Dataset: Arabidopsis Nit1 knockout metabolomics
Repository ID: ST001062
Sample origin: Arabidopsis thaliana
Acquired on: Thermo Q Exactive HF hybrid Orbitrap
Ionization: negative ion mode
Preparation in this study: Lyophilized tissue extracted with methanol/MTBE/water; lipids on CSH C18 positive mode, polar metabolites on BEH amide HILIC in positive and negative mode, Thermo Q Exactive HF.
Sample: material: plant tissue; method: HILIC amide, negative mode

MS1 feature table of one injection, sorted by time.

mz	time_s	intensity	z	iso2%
115.002	225	1.6e6	-	-
134.894	225	9.7e5	-	-
99.008	225	9.0e5	-	-
231.931	225	5.4e5	-	-
385.114	225	4.1e5	-	-
105.018	225	3.9e5	-	-
224.827	225	3.7e5	-	-
222.830	225	3.5e5	-	-
136.891	225	2.6e5	-	-
223.061	225	2.4e5	1	-
155.873	225	2.1e5	-	-
142.998	226	1.8e6	-	-
100.932	226	1.5e6	-	-
338.037	226	3.7e5	-	-
516.152	226	2.5e5	1	-
88.003	226	2.3e5	-	-
129.018	227	1.7e6	-	-
144.922	227	4.8e5	-	-
147.065	228	8.6e5	-	-
209.066	228	3.3e5	-	-
142.998	230	2.4e6	1	-
129.018	230	2.0e6	-	-
115.002	230	1.2e6	-	-
128.009	230	1.1e6	1	-
344.099	230	4.4e5	1	-
377.109	230	2.9e5	-	-
197.807	230	3.2e6	-	-
195.810	230	2.4e6	1	-
199.804	230	1.4e6	-	-
161.081	230	6.2e5	-	-
449.186	230	3.6e5	-	-
201.801	230	3.5e5	-	-
224.869	230	3.4e5	-	-
395.192	230	2.4e5	1	-
152.034	230	4.3e5	-	-
114.018	231	1.4e6	-	-
468.130	231	1.4e6	-	-
431.192	231	9.0e5	1	-
498.141	231	7.7e5	1	3
73.028	231	1.1e6	-	-
163.060	231	2.7e5	-	-
226.866	232	2.4e5	-	-
111.008	232	5.0e5	-	-
469.134	232	3.6e5	-	-
309.119	232	3.4e5	1	-
448.183	233	1.4e6	-	-
147.065	233	1.4e6	-	-
129.038	233	9.4e5	-	-
202.017	233	2.6e5	-	-
91.002	233	1.7e6	-	-
122.024	233	8.4e5	1	-
117.012	233	3.9e5	-	-
104.034	233	2.4e5	-	-
117.042	234	6.3e5	-	-
117.022	235	1.9e6	1	-
113.023	235	2.5e5	-	-
321.058	235	2.1e5	-	-
325.184	235	2.1e5	-	-
277.861	236	6.1e5	-	-
279.858	236	5.8e5	-	-
153.868	236	4.0e5	-	-
291.055	236	2.4e5	-	-
258.043	236	2.2e5	-	-
116.671	236	2.2e5	-	-
117.367	236	2.1e5	-	-
311.169	236	2.1e5	-	-
147.065	236	1.4e6	-	-
216.944	236	5.6e5	-	-
257.028	236	3.9e5	-	-
89.023	236	3.2e6	-	-
309.047	237	8.1e5	1	-
100.011	237	2.8e5	-	-
175.060	238	6.7e5	1	-
273.002	238	6.5e5	-	-
217.970	238	4.6e5	-	-
201.996	238	3.9e5	-	-
149.045	238	4.1e5	-	-
240.036	238	4.0e5	-	-
464.177	238	3.6e5	-	-
213.017	238	2.9e5	-	-
189.076	238	2.6e5	-	-
101.023	239	5.8e5	-	-
167.045	239	4.7e5	-	-
364.089	240	8.0e5	-	-
301.032	240	4.1e5	-	-
404.069	240	2.2e5	-	-
132.867	240	1.2e6	-	-
200.019	240	5.3e5	-	-
243.064	240	3.1e5	-	-
61.996	240	3.8e5	-	-
146.965	241	1.6e6	-	-
61.978	241	3.5e5	-	-
181.071	242	3.4e5	-	-
134.894	243	4.6e5	-	-
237.044	243	3.7e5	1	-
187.860	245	1.0e6	1	-
301.093	245	2.4e5	-	-
190.928	245	2.3e5	-	-
385.114	245	2.2e5	-	-
347.098	246	2.9e6	1	3
146.965	246	1.3e6	-	-
177.040	246	9.5e5	1	-
388.052	246	8.2e5	1	-
101.023	246	4.9e5	-	-
322.093	246	4.2e5	1	-
186.113	246	3.8e5	1	-
337.070	246	3.3e5	1	34
387.166	246	3.2e5	-	-
350.037	247	1.3e6	1	-
111.008	247	7.4e5	-	-
189.857	247	6.4e5	-	-
85.028	247	5.4e5	-	-
71.013	248	7.4e5	-	-
147.065	248	2.1e6	-	-
133.049	248	6.9e5	-	-
387.130	248	5.8e5	1	-
253.039	249	9.9e5	-	-
162.838	249	4.5e5	-	-
351.861	249	3.8e5	-	-
353.859	249	3.4e5	-	-
195.033	249	3.2e5	-	-
315.884	249	3.0e5	-	-
317.882	249	2.5e5	-	-
83.013	249	7.3e5	-	-
128.958	249	3.7e5	-	-
71.012	250	2.8e6	-	-
101.023	250	1.1e6	-	-
160.841	250	4.8e5	-	-
104.034	250	2.6e5	-	-
323.018	251	6.2e5	-	-
189.076	251	5.5e5	-	-
63.991	251	4.1e5	-	-
140.985	251	3.0e5	-	-
135.920	251	2.3e5	-	-
244.054	251	2.2e5	-	-
263.041	251	2.7e5	-	-
83.013	252	3.0e6	-	-
227.019	252	4.7e5	-	-
211.028	252	2.1e5	-	-
132.867	252	1.6e6	-	-
169.013	252	3.9e5	-	-
99.004	252	2.6e5	-	-
228.929	252	2.5e5	-	-
87.007	253	3.2e6	-	-
309.046	253	1.8e6	1	-
306.047	253	1.8e6	-	-
243.051	253	1.7e6	-	-
114.018	253	1.7e6	-	-
134.864	253	9.9e5	-	-
227.060	253	9.5e5	-	-
127.003	253	6.7e5	-	-
281.051	253	5.8e5	-	-
136.862	253	5.1e5	-	-
151.003	253	4.6e5	-	-
290.945	253	3.6e5	-	-
248.023	253	3.5e5	-	-
129.045	253	3.5e5	-	-
300.017	253	3.1e5	-	-
199.960	253	2.6e5	-	-
269.030	253	2.5e5	-	-
103.002	253	3.5e6	-	-
230.997	253	8.5e5	-	-
159.029	253	6.9e5	-	-
254.090	253	5.2e5	-	-
228.980	253	4.5e5	-	-
100.932	254	1.2e6	-	-
254.031	254	6.7e5	-	-
227.020	254	5.7e5	-	-
253.943	254	4.6e5	-	-
299.114	254	4.5e5	-	-
99.011	254	4.1e5	-	-
320.062	254	3.5e5	-	-
229.057	254	3.1e5	-	-
166.995	254	3.1e5	-	-
228.932	254	3.1e5	-	-
87.007	254	3.2e6	-	-
101.023	254	2.9e6	-	-
115.002	254	2.7e6	-	-
256.020	254	2.0e6	1	-
223.046	254	1.1e6	-	-
129.045	254	3.8e5	-	-
238.009	254	3.5e5	-	-
128.992	254	3.3e5	-	-
130.022	254	2.8e6	-	-
173.051	254	1.2e6	-	-
293.034	254	6.5e5	-	-
297.098	254	4.5e5	-	-
189.003	254	4.2e5	-	-
215.019	254	3.7e5	-	-
228.051	254	3.6e5	-	-
154.998	254	3.6e5	-	-
227.938	254	3.4e5	-	-
347.146	254	3.4e5	-	-
237.040	254	3.0e5	-	-
96.992	255	2.9e5	-	-
409.099	256	5.3e5	-	-
245.007	256	5.3e5	-	-
373.022	256	4.1e5	-	-
256.971	256	3.4e5	-	-
135.029	256	3.1e5	-	-
